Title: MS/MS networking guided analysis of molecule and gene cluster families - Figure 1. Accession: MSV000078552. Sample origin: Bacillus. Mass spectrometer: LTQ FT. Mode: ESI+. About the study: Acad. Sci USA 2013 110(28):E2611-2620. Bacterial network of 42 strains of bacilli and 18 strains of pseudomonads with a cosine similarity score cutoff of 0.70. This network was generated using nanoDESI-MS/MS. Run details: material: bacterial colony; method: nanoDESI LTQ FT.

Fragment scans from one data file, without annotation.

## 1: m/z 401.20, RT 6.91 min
{"x": [382.2576, 384.7452, 255.0889, 355.3844, 129.1131, 365.3521, 256.2935, 386.1274, 341.2642, 283.0556, 273.3277, 340.2224, 220.8638, 350.7154],
 "I": [100, 44, 23, 21, 18, 17, 15, 13, 11, 11, 9, 8, 7, 7]}

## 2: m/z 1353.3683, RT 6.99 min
{"x": [1291.2192, 1333.0400, 1333.7656, 1293.4805, 1191.4563, 1189.4813, 1321.8737, 1305.5199, 1188.2635, 1264.2994, 1304.0122, 1231.5957, 1307.4525, 1027.3491],
 "I": [100, 65, 64, 60, 53, 53, 49, 44, 40, 35, 33, 33, 33, 31]}

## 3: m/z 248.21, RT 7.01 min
{"x": [229.1719, 230.2077, 177.1607, 163.1715, 149.1681, 133.1728, 187.1116, 231.2492],
 "I": [100, 21, 16, 8, 7, 6, 6, 5]}

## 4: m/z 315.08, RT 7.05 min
{"x": [272.9833, 297.2736, 117.0169, 296.3246, 206.0217, 260.1769, 205.1169, 255.2935, 241.2107, 213.1836, 193.2329, 230.9943, 159.1357, 149.1393],
 "I": [100, 75, 31, 26, 21, 19, 19, 16, 15, 13, 12, 11, 11, 10]}

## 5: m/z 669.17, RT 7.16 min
{"x": [430.1882, 429.0945, 431.1920, 651.9083, 341.0948, 343.1605, 612.6871, 652.8761, 356.2183, 355.0766, 585.2323, 342.1667, 578.0359, 358.7736],
 "I": [100, 81, 52, 24, 17, 12, 11, 11, 9, 7, 7, 7, 6, 6]}

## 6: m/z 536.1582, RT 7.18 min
{"x": [518.8988, 281.1713, 502.9803, 298.8718, 519.9880, 517.5831, 504.1142, 298.1301],
 "I": [100, 91, 52, 12, 9, 9, 6, 4]}

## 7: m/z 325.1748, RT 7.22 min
{"x": [307.3018, 306.2447, 279.1896, 213.2213, 109.1110, 241.1815, 237.1799, 239.0899, 247.0773, 217.2659, 269.3248, 125.0538, 177.1486, 233.0815],
 "I": [100, 23, 17, 11, 10, 7, 7, 7, 7, 7, 7, 7, 6, 5]}

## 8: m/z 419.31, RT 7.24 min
{"x": [274.8084, 149.1534, 293.2444, 400.6932, 127.1611, 274.0191, 167.1813, 382.9915, 289.2697, 383.8433, 403.2673, 279.1967, 191.1687, 335.2548],
 "I": [100, 87, 59, 30, 29, 13, 9, 8, 6, 6, 6, 6, 5, 5]}

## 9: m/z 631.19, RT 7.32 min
{"x": [612.8260, 546.9764, 562.8666, 586.9050, 613.9120, 574.8933, 612.0917, 578.8029, 495.0866, 510.7684, 610.1292, 590.8711, 518.8538, 561.1724],
 "I": [100, 89, 61, 44, 42, 39, 33, 24, 22, 21, 21, 20, 18, 17]}

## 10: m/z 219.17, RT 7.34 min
{"x": [201.1523, 203.1752, 145.1535, 159.1426],
 "I": [100, 29, 10, 6]}

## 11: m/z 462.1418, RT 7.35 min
{"x": [445.0323, 443.4873, 427.3237, 376.9010, 177.0814],
 "I": [100, 21, 10, 5, 4]}

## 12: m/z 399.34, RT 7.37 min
{"x": [299.3068, 255.2575, 381.3847, 382.1584, 273.2152, 129.0788, 199.1737, 218.8504, 234.8537, 358.9695, 330.9692, 354.6718, 342.9930, 353.0729],
 "I": [100, 77, 59, 58, 47, 40, 30, 27, 25, 23, 19, 19, 19, 16]}

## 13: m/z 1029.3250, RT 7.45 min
{"x": [969.2603, 867.3346, 970.4164, 849.3059, 705.2650, 868.3812, 1011.4065, 850.2133, 706.2848, 909.3148, 687.3462, 807.3939, 910.3381],
 "I": [100, 56, 47, 20, 18, 15, 12, 9, 8, 6, 6, 5, 5]}

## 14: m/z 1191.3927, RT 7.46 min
{"x": [1131.3688, 1029.3384, 1132.3584, 867.2915, 1011.3297, 1030.3589, 1173.4502, 1071.3492, 849.3434, 868.3274, 705.3071, 1012.3944],
 "I": [100, 52, 41, 27, 19, 17, 10, 10, 8, 8, 7, 7]}

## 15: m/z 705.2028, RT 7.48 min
{"x": [645.1982, 687.3071, 686.5186, 543.1846, 658.2665, 525.1913, 644.2396, 544.8622, 544.0200, 688.3287, 637.9510, 619.5804, 584.2226, 665.8828],
 "I": [100, 77, 35, 31, 30, 22, 13, 10, 10, 9, 9, 9, 8, 8]}

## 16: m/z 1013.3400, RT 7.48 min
{"x": [953.3164, 851.3052, 689.2900, 833.2738, 671.2101, 852.3068, 509.1312, 954.4386, 527.2756, 690.3345, 834.3424, 995.7057, 994.7257, 672.3057],
 "I": [100, 83, 67, 55, 52, 32, 31, 30, 22, 20, 19, 19, 17, 13]}

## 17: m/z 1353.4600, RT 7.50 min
{"x": [1293.3534, 1191.4304, 1294.3512, 1335.4801, 1192.4413, 1291.3944, 1029.3188, 1333.4709, 1334.5654, 1336.5408, 1173.2009, 1233.3053, 1189.3453, 867.2434],
 "I": [100, 57, 44, 38, 27, 25, 25, 24, 21, 18, 17, 16, 16, 15]}

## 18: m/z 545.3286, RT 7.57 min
{"x": [527.5963, 526.7336, 528.5537, 487.4506, 473.3672, 445.4272, 525.8326, 485.4520, 459.3678, 499.4625, 484.3574, 431.4749, 498.4371, 500.5263],
 "I": [100, 95, 58, 28, 17, 15, 14, 14, 14, 14, 11, 11, 10, 10]}

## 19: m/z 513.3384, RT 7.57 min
{"x": [495.3779, 494.4597, 496.5987, 476.5509, 455.3153, 359.3288, 477.5036, 467.4656, 441.4548, 427.6560, 414.3151, 468.5622, 454.4561, 442.7165],
 "I": [100, 84, 54, 12, 12, 11, 11, 10, 9, 9, 8, 8, 7, 7]}

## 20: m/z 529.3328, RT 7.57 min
{"x": [511.4358, 510.4928, 512.6041, 471.3975, 484.3518, 366.3338, 483.3909, 348.3365, 485.3909, 469.4242, 527.7604, 387.4479, 401.4160, 468.4338],
 "I": [100, 71, 68, 21, 14, 14, 13, 13, 12, 11, 10, 10, 10, 10]}

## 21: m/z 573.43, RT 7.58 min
{"x": [555.4899, 554.5275, 556.5621, 527.4752, 529.4350, 515.4927, 487.3848, 501.3503, 513.4556, 526.5845, 473.3842, 455.3849, 514.5138, 446.3382],
 "I": [100, 74, 37, 19, 14, 14, 14, 12, 11, 11, 9, 8, 8, 8]}

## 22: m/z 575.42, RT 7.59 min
{"x": [556.4940, 557.5007, 558.6772, 529.5824, 461.0203, 489.4623, 517.4946, 518.5981, 488.5660, 540.2806, 490.5720, 516.7272, 530.5828, 503.3610],
 "I": [100, 82, 73, 25, 16, 14, 14, 14, 14, 14, 12, 12, 12, 11]}

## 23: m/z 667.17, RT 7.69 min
{"x": [429.1667, 649.0093, 598.9195, 341.0871, 355.1992, 581.9478, 598.0295, 647.9563, 622.6620, 621.7654, 650.0710, 620.8231, 607.3243, 619.9658],
 "I": [100, 57, 30, 26, 25, 22, 18, 18, 18, 18, 18, 17, 15, 14]}

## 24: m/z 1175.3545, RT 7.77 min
{"x": [1115.4269, 1013.3672, 851.2949, 833.3151, 995.3999, 1014.4039, 1116.3928, 689.2861, 671.2936, 509.2251, 852.2853, 1157.3885, 996.4080, 1114.6630],
 "I": [100, 86, 59, 40, 39, 38, 35, 34, 33, 22, 21, 19, 18, 18]}

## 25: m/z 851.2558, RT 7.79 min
{"x": [791.3395, 689.3210, 509.1954, 527.2354, 671.2953, 792.3368, 690.4044, 672.3137, 347.1265, 833.3597, 510.2684, 688.6077, 832.1118, 365.2538],
 "I": [100, 98, 65, 64, 56, 30, 27, 24, 18, 13, 11, 11, 10, 10]}

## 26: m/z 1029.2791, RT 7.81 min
{"x": [970.3236, 971.2839, 868.3625, 869.2916, 867.5537, 1012.4229, 850.3610, 706.2423, 969.4945, 1013.4131, 851.2816, 707.2678, 705.2412, 910.3074],
 "I": [100, 48, 44, 22, 19, 17, 14, 14, 13, 10, 8, 7, 7, 6]}

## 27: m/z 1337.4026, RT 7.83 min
{"x": [1175.4645, 1277.4739, 1013.3875, 995.3738, 1158.3876, 1157.4479, 833.4708, 1174.2942, 1314.4825, 1155.7629, 1177.6451, 996.4996, 1278.2169, 1273.6246],
 "I": [100, 66, 50, 37, 30, 28, 28, 26, 24, 23, 23, 22, 22, 21]}

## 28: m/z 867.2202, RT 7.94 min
{"x": [846.8379, 847.6382, 845.8364, 805.3073, 818.9386, 817.7338, 703.2146, 820.0702, 527.2974, 735.7003, 806.2080, 335.2332, 689.3522, 864.8463],
 "I": [100, 91, 53, 37, 15, 15, 15, 14, 9, 8, 8, 7, 7, 7]}

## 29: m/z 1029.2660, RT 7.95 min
{"x": [1008.6715, 967.3131, 1007.7845, 1009.5626, 531.6272, 523.6013, 1010.7301, 498.5922, 535.6932, 534.9160, 492.7161, 503.5346, 518.8597, 981.7626],
 "I": [100, 61, 51, 42, 36, 36, 35, 30, 29, 28, 27, 26, 22, 21]}

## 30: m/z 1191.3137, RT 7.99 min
{"x": [1132.3926, 1133.3690, 1174.4413, 1175.3528, 1175.9575, 1148.8394, 1149.8121, 1030.4805, 1013.1399, 1134.6086, 438.3483, 953.2390, 1029.3192, 1052.6432],
 "I": [100, 64, 61, 31, 27, 23, 21, 21, 18, 14, 14, 11, 11, 10]}

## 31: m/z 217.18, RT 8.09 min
{"x": [199.2030, 147.1842, 129.0679, 155.1501, 173.1324, 134.1312, 95.0712, 175.1955, 160.1081, 133.1017, 159.1087, 189.1492, 145.1669, 73.0483],
 "I": [100, 58, 54, 38, 32, 12, 12, 9, 8, 7, 7, 7, 6, 6]}

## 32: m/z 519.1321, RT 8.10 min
{"x": [281.1486, 282.1149, 504.0710, 504.9941, 283.2075, 503.3796, 299.0385, 299.9505, 502.1263, 300.9632, 221.1775, 416.1016, 298.0339],
 "I": [100, 94, 86, 54, 39, 23, 17, 12, 7, 5, 5, 4, 4]}

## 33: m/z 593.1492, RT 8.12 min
{"x": [356.1039, 355.1047, 357.1091, 372.0922, 578.0649, 577.2645, 371.0673, 281.1553, 268.1577, 576.1151, 579.0153, 285.1149, 269.0987],
 "I": [100, 76, 51, 16, 14, 13, 11, 7, 6, 5, 5, 4, 4]}

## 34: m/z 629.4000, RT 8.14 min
{"x": [569.2347, 509.2050, 611.0561, 467.2315, 611.8873, 610.3080, 583.0221, 347.2086, 570.3494, 305.1340, 584.1476, 561.9944, 560.8851, 568.2080],
 "I": [100, 45, 41, 39, 24, 23, 17, 16, 15, 15, 15, 13, 13, 13]}

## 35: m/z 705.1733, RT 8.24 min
{"x": [685.2222, 643.2571, 684.0085, 686.1818, 541.2698, 657.1622, 618.9354, 525.3368, 523.2925, 634.8344, 620.0945, 527.0719, 644.2177, 655.8956],
 "I": [100, 67, 48, 46, 35, 25, 21, 19, 17, 17, 16, 14, 13, 12]}

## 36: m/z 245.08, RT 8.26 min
{"x": [227.1535, 189.2394, 226.1799, 191.2415, 209.1788, 171.2225, 185.2393, 199.2372, 161.1830, 228.1243, 169.0964, 198.1576, 217.1911, 201.2131],
 "I": [100, 37, 30, 13, 12, 12, 7, 6, 6, 6, 5, 5, 5, 5]}

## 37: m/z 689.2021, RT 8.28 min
{"x": [629.3337, 527.1703, 509.3403, 347.2750, 365.1240, 671.0886, 630.2310, 528.2803, 510.4300, 628.5771, 569.3307, 467.2775, 672.0536, 508.4717],
 "I": [100, 96, 86, 43, 36, 36, 29, 24, 15, 14, 12, 10, 8, 7]}

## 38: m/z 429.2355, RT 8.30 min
{"x": [341.0504, 411.4360, 360.8729, 358.8254, 369.2411, 268.9810, 412.2162, 385.0721, 395.3736, 384.2315, 342.1996, 205.1955, 383.0815, 249.1177],
 "I": [100, 52, 39, 22, 14, 13, 11, 9, 9, 9, 9, 8, 8, 8]}

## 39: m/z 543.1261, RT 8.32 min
{"x": [523.1876, 522.2600, 524.2265, 506.9920, 540.6959, 363.2630, 481.2516, 495.0067, 347.7204, 401.4075, 505.1022, 472.8929, 458.2541, 507.8971],
 "I": [100, 41, 37, 14, 11, 11, 11, 10, 9, 8, 8, 7, 7, 7]}

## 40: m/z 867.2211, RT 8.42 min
{"x": [850.8754, 849.9652, 851.9915, 808.2581, 832.9957, 823.8485, 807.3776, 451.4601, 751.6794, 853.0507, 809.2332, 402.8811, 833.6949, 475.6772],
 "I": [100, 78, 39, 24, 15, 10, 10, 9, 9, 9, 9, 8, 8, 8]}

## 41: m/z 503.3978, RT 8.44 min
{"x": [484.5050, 485.5433, 457.3423, 456.5374, 432.0039, 281.2824, 468.5539, 389.2760, 458.4481, 459.3739, 319.2642, 446.8362, 347.2451, 417.3148],
 "I": [100, 85, 12, 8, 8, 7, 7, 7, 7, 6, 6, 6, 6, 6]}

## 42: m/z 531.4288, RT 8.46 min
{"x": [514.5936, 516.6151, 515.5774, 497.4850, 487.4316, 473.4736, 474.6778, 486.3402, 498.6882, 475.4420, 375.3729, 460.6991, 499.5768, 496.6837],
 "I": [100, 77, 61, 9, 9, 8, 7, 7, 7, 6, 5, 5, 5, 5]}

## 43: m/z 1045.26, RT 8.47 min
{"x": [1027.3236, 1026.2881, 1028.1989, 961.7020, 1028.8739, 985.2472, 1001.6903, 865.1776, 999.5024, 983.6125, 867.3334, 958.6462, 1016.8918, 998.3838],
 "I": [100, 32, 30, 10, 10, 9, 8, 6, 5, 5, 5, 5, 5, 5]}

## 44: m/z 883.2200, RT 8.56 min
{"x": [865.2703, 866.2334, 864.1443, 823.2063, 705.2473, 837.1095, 821.9425, 813.8440, 721.1314, 798.8517],
 "I": [100, 29, 20, 10, 7, 6, 5, 4, 4, 4]}

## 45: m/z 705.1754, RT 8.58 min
{"x": [688.2953, 687.3986, 689.2584, 647.2831, 646.2435, 645.2240, 543.2474, 527.3044, 528.1825, 525.0679, 545.2882, 544.2585, 660.8942, 690.3950],
 "I": [100, 81, 75, 52, 46, 30, 27, 24, 21, 20, 15, 15, 15, 14]}

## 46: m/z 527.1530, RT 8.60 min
{"x": [467.2901, 365.1876, 347.1884, 509.2466, 468.3192, 348.2993, 366.2429, 510.1866, 305.2566, 508.2262, 407.1629, 185.1175, 437.2283, 364.3339],
 "I": [100, 98, 82, 31, 16, 14, 12, 8, 8, 7, 6, 5, 5, 4]}

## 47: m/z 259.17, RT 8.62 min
{"x": [175.1411, 241.2203, 240.1230, 147.1290, 176.2094, 242.2219, 199.2207, 201.2246, 189.2251, 217.2359, 213.2644, 161.1798, 244.2438, 159.1224],
 "I": [100, 67, 15, 12, 9, 9, 9, 9, 8, 7, 7, 6, 5, 4]}

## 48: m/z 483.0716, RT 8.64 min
{"x": [465.4591, 464.4366, 449.3804, 241.3052, 425.3161, 231.1678, 431.7582, 187.1809, 297.3342, 256.2309, 273.3211, 370.3240, 215.2339, 383.4607],
 "I": [100, 45, 19, 13, 13, 12, 11, 11, 10, 10, 9, 9, 9, 8]}

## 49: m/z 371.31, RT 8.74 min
{"x": [355.0818, 259.2073, 129.1044, 147.0217, 241.0725, 353.2408],
 "I": [100, 26, 21, 21, 11, 7]}

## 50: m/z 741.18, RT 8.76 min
{"x": [722.7893, 657.7748, 656.8033, 643.0966, 672.4786, 713.0748, 430.5106, 694.9472, 515.5024, 697.0640, 673.1697, 724.0345, 355.2969, 703.6747],
 "I": [100, 84, 72, 54, 50, 42, 41, 39, 38, 36, 34, 30, 29, 28]}

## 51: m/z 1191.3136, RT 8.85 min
{"x": [1171.4456, 1027.3624, 1129.3157, 1130.3324, 1170.6516, 1172.3376, 1105.7502, 1101.1757, 1169.6959, 865.2087, 1029.3567, 1028.4202, 1069.5243, 1144.8116],
 "I": [100, 96, 95, 79, 67, 60, 44, 37, 27, 25, 24, 22, 20, 20]}

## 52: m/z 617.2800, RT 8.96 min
{"x": [598.6422, 533.0999, 600.1192, 599.5134, 570.0558, 546.7985, 571.2188, 581.7627, 431.1802, 534.3340, 532.2566, 283.0883, 514.3092, 575.9232],
 "I": [100, 73, 67, 64, 61, 51, 41, 40, 37, 36, 33, 33, 33, 31]}

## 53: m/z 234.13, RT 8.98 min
{"x": [179.1775, 117.1445, 99.0420, 101.0612, 215.1535, 216.1319, 83.0413, 217.1497],
 "I": [100, 32, 19, 17, 13, 6, 5, 5]}

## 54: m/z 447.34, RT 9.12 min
{"x": [430.1089, 431.0339, 429.4614, 343.1318, 342.0574, 288.9895, 307.2493, 140.9845, 340.9417, 149.1544, 288.2225],
 "I": [100, 97, 27, 10, 9, 8, 7, 6, 6, 4, 4]}

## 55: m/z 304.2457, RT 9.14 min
{"x": [286.9456, 285.2623, 107.0586, 286.0732, 199.0708, 177.2304, 257.1778, 219.2259, 227.2347, 149.1581, 267.2363, 203.2232, 187.2272, 151.1624],
 "I": [100, 65, 14, 11, 9, 7, 6, 6, 5, 5, 5, 5, 4, 4]}

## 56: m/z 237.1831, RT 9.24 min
{"x": [201.1859, 219.1389, 161.1521, 145.1626, 159.1500, 105.0990],
 "I": [100, 59, 20, 12, 10, 4]}

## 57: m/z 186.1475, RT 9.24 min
{"x": [169.0937, 167.1424, 151.1302, 139.0380],
 "I": [100, 15, 12, 5]}

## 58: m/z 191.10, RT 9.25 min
{"x": [173.1150, 135.1083, 101.1406, 150.1681, 155.1046, 131.1514, 147.0888, 145.1175, 174.0134, 117.1568, 107.1134, 163.1729, 123.0041],
 "I": [100, 32, 19, 16, 11, 10, 7, 7, 7, 6, 6, 5, 5]}

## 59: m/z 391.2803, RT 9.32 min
{"x": [149.1829, 279.1476, 167.0489],
 "I": [100, 19, 15]}

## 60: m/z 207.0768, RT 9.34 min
{"x": [122.0844, 189.1880, 105.1398, 131.0427, 188.2088, 111.1453],
 "I": [100, 45, 24, 18, 14, 4]}

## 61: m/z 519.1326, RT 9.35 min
{"x": [281.1426, 503.0039, 298.9260],
 "I": [100, 65, 13]}

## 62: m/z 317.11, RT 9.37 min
{"x": [299.3059, 260.0840, 298.3167, 217.1422, 262.2520, 173.1781, 215.0813, 245.2950, 149.1920, 261.1563, 229.2114, 257.2811, 281.2729, 256.0456],
 "I": [100, 31, 21, 10, 8, 7, 7, 7, 6, 6, 6, 6, 6, 5]}

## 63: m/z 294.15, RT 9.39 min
{"x": [277.0424, 275.1833, 101.1329, 237.1293, 257.3168],
 "I": [100, 19, 11, 5, 4]}

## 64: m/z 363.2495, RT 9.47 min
{"x": [246.9137, 149.1733, 265.1675, 246.0046],
 "I": [100, 82, 33, 19]}

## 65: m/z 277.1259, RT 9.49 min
{"x": [203.0753, 230.9108, 157.1401, 235.1824],
 "I": [100, 29, 6, 6]}

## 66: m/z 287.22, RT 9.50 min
{"x": [269.2668, 175.1167, 225.0748, 223.1087, 217.2372, 227.2670, 199.2181, 231.1704, 241.2625, 125.1334, 213.2645, 189.1598, 270.2681, 159.1241],
 "I": [100, 25, 13, 11, 9, 9, 8, 8, 7, 7, 7, 6, 6, 6]}

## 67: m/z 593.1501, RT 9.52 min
{"x": [355.0452, 536.8176, 552.8505, 574.7433, 371.0805, 508.9051, 512.8379, 549.0324, 267.2040, 575.8134, 494.8777, 534.7916, 524.8273, 576.8645],
 "I": [100, 46, 30, 16, 16, 12, 10, 9, 8, 7, 7, 6, 6, 5]}

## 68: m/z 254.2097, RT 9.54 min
{"x": [235.2130, 236.2511, 197.1301, 237.1963, 217.2229, 198.1351, 211.1739, 172.0569, 171.1927, 209.1526, 225.1404, 218.1942, 177.1781, 219.2736],
 "I": [100, 45, 40, 36, 35, 19, 15, 15, 15, 13, 10, 9, 8, 8]}

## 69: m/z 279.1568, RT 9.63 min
{"x": [205.1677, 149.0555, 203.0939, 231.8816],
 "I": [100, 46, 6, 6]}

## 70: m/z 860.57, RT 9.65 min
{"x": [804.7310, 762.8469, 776.7253, 816.8063, 842.9016, 738.7975, 815.9558, 722.7987, 780.7557, 777.6097, 841.9380, 778.7260, 775.7068, 792.8191],
 "I": [100, 81, 77, 73, 72, 50, 38, 36, 36, 34, 34, 33, 26, 24]}

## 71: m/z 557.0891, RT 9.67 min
{"x": [539.4946, 472.0587, 472.9552, 512.9122, 518.9486, 502.9015, 538.6155, 347.0509, 522.6669, 317.2520, 540.5536, 537.7950, 469.7826, 473.8522],
 "I": [100, 59, 54, 52, 47, 44, 35, 34, 33, 33, 29, 28, 27, 26]}

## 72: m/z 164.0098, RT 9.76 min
{"x": [107.0534, 145.1885, 89.0929, 121.0941, 105.1010, 135.1793, 101.0982, 122.1500, 108.1228],
 "I": [100, 45, 32, 22, 22, 8, 6, 6, 6]}

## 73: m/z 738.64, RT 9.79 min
{"x": [640.9429, 682.6420, 656.9226, 654.7932, 694.6670, 683.9429, 720.6906, 616.8207, 658.6606, 719.7297, 671.1067, 693.8002, 698.9015, 692.4872],
 "I": [100, 76, 60, 54, 32, 31, 28, 25, 19, 18, 15, 14, 13, 13]}

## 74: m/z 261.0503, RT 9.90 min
{"x": [243.2503, 107.1154, 177.1284, 204.9780, 191.1739, 161.0213, 203.9590, 189.1830, 201.2241, 222.0157, 187.2257, 197.1227, 158.9553, 171.1537],
 "I": [100, 64, 40, 30, 29, 25, 14, 13, 12, 12, 11, 11, 11, 11]}

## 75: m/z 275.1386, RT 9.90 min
{"x": [257.1854, 256.2163, 239.2300, 215.1678, 229.1288, 213.0330, 205.0926, 231.0375, 216.1065, 245.1570, 219.1124, 217.1921, 149.1768, 145.1500],
 "I": [100, 54, 21, 16, 16, 13, 12, 11, 9, 8, 7, 7, 6, 5]}

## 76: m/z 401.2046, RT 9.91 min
{"x": [255.9781, 255.0318, 383.4705, 385.0597, 274.2749, 129.0567, 300.2159, 299.2061, 367.3857, 160.9507, 273.1021, 365.3541, 317.2747, 163.1553],
 "I": [100, 98, 98, 54, 44, 30, 30, 24, 21, 17, 15, 14, 12, 11]}

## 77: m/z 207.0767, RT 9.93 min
{"x": [191.2047, 190.1449, 151.1212, 181.2215, 122.9636, 147.1424, 139.1572],
 "I": [100, 27, 21, 9, 8, 7, 6]}

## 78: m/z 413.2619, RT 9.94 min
{"x": [301.2106, 395.4455, 302.1998, 255.0573, 189.1962, 269.1232, 171.1910, 287.3408, 129.0630, 394.7577, 273.0575],
 "I": [100, 27, 15, 15, 14, 12, 9, 9, 7, 7, 7]}

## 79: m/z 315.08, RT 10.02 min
{"x": [272.9348, 297.3313, 117.1422, 204.9933, 260.1964, 149.1851, 206.0056, 159.1831, 241.1570, 129.0448, 257.3159, 185.1766, 203.1349, 230.9747],
 "I": [100, 81, 45, 43, 34, 31, 30, 26, 26, 22, 21, 20, 20, 18]}

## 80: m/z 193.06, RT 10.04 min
{"x": [175.1903, 122.1371, 119.1517, 174.1788, 133.1204, 135.1257, 147.0991, 165.1814, 116.9972, 109.1463, 88.0597, 151.1908],
 "I": [100, 41, 20, 20, 16, 12, 8, 7, 7, 6, 6, 5]}

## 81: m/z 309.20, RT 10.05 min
{"x": [291.2410, 221.0667, 117.0607, 159.0775, 175.2273, 263.1848, 161.0956, 233.1375, 253.3068, 290.2312, 197.1590, 235.1275, 231.1874, 281.2701],
 "I": [100, 95, 53, 45, 45, 28, 21, 20, 17, 16, 15, 14, 13, 12]}

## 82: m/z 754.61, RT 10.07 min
{"x": [656.7170, 698.8188, 670.7792, 672.8105, 632.6690, 714.9008, 710.8671, 669.8461, 728.6725, 616.8392, 671.8496, 686.8751, 699.8807, 736.5366],
 "I": [100, 42, 36, 26, 26, 17, 16, 16, 11, 11, 11, 10, 9, 9]}

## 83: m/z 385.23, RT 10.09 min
{"x": [287.2740, 272.9522, 367.4215, 129.1520, 241.0456, 288.3338, 328.3895, 171.1476, 255.2150, 259.2400, 295.1655, 275.2572, 163.1494],
 "I": [100, 32, 26, 11, 11, 9, 9, 9, 8, 6, 6, 4, 4]}

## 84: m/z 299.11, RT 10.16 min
{"x": [271.1596, 211.1030, 225.2151, 272.1590, 176.9363, 212.1688, 179.0344, 253.2366, 281.2853],
 "I": [100, 69, 29, 9, 7, 6, 5, 4, 4]}

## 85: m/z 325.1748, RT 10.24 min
{"x": [307.3409, 279.2062, 209.0682, 210.1385, 253.2133, 211.1757, 164.9238, 255.1405, 177.1076, 281.1198, 252.2461, 251.3020, 237.1066, 161.1122],
 "I": [100, 55, 52, 44, 31, 22, 21, 21, 21, 19, 17, 16, 15, 15]}

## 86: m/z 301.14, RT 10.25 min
{"x": [245.0672, 272.1912, 283.1695, 255.2453, 212.1526, 211.1209, 271.2662, 226.0673, 176.9535, 282.1645, 273.2060, 269.0360, 171.1600, 254.0669],
 "I": [100, 97, 60, 52, 43, 29, 27, 22, 21, 20, 18, 17, 14, 11]}

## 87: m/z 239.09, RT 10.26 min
{"x": [163.1757, 202.2419, 221.1596, 193.0826, 220.1755, 123.1426, 211.0826, 162.1853, 153.0000, 139.1058, 183.1278, 168.0834, 161.2022, 191.9782],
 "I": [100, 89, 67, 59, 51, 46, 45, 24, 19, 13, 9, 9, 9, 9]}

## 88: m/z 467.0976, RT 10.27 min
{"x": [449.4514, 245.2193, 287.2035, 255.1922, 315.2706, 327.3810, 354.7778, 314.3662, 281.3257, 297.3711, 175.1774, 271.3416, 382.4179, 285.3028],
 "I": [100, 12, 8, 7, 7, 6, 6, 6, 6, 6, 6, 5, 5, 5]}

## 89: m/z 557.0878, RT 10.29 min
{"x": [541.3856, 539.6577, 540.5819, 503.0732, 487.1299, 542.7040, 515.2979, 478.9235, 337.3272, 501.8888, 459.3292, 499.4303, 530.9742, 512.5844],
 "I": [100, 48, 47, 28, 24, 20, 15, 15, 14, 12, 11, 11, 10, 10]}

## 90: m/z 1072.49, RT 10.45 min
{"x": [950.6545, 1016.3848, 966.7938, 934.4545, 951.6161, 1000.6072, 988.7734, 1028.6907, 1015.6625, 987.6602, 998.5037, 974.7988, 1030.8108, 1053.6229],
 "I": [100, 50, 34, 21, 19, 19, 17, 17, 12, 12, 10, 10, 9, 8]}

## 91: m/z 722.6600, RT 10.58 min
{"x": [704.5129, 703.4756, 705.5299, 666.7334, 624.7393, 678.6700, 677.4963, 637.5958, 600.8787, 640.8171, 638.8517, 593.3336, 654.7526, 653.8970],
 "I": [100, 88, 77, 58, 57, 44, 39, 24, 24, 23, 23, 17, 16, 16]}
